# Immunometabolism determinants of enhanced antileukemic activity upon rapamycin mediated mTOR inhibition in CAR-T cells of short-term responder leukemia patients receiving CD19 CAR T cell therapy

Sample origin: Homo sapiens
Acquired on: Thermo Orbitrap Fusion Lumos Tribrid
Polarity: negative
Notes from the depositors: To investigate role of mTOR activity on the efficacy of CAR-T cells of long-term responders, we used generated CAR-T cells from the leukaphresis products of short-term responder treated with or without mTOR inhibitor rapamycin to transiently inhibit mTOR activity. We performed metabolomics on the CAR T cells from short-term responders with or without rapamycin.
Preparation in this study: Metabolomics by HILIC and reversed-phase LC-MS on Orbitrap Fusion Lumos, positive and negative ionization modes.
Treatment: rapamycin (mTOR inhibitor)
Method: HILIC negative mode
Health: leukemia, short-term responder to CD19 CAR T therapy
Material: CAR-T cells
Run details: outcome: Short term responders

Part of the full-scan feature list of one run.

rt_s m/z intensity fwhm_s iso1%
635 222.0053 5.6e4 4 -
635 273.9786 4.4e4 7 -
636 115.0401 1.7e5 6 -
636 98.9719 1.1e5 3 -
636 147.9465 7.2e4 9 -
636 134.0473 6.3e4 7 -
636 178.9838 6.2e4 7 -
637 75.0088 3.7e5 14 -
637 102.0197 7.5e4 5 -
637 197.9938 6.5e4 9 -
637 233.0779 2.4e5 5 9
637 99.0088 5.2e4 14 -
637 219.0622 4.5e4 4 -
638 110.0248 1.5e5 5 -
638 173.0567 1.3e5 6 9
638 191.0674 6.8e4 6 -
638 320.0476 4.5e4 7 -
638 143.9912 4.2e5 10 -
638 156.9909 1.5e5 11 -
638 334.0134 9.0e4 5 -
638 125.8998 5.7e4 20 -
638 184.0227 4.3e4 5 -
639 146.0458 2.5e5 4 6
639 116.0353 2.1e5 4 -
639 121.0296 1.6e5 15 -
639 88.0040 1.2e5 5 -
639 228.0488 5.9e4 3 -
639 498.0198 5.0e4 5 -
639 114.9363 4.9e4 7 -
639 287.0497 4.6e4 4 -
639 254.9610 2.0e5 5 -
639 256.9611 1.8e5 6 -
639 94.9806 1.6e5 3 -
639 170.0071 1.6e5 6 -
639 232.9789 1.5e5 6 -
639 173.9575 9.4e4 7 16
639 440.9493 8.1e4 5 -
639 209.0334 7.1e4 4 -
639 522.9524 6.2e4 4 -
639 416.0168 5.6e4 5 -
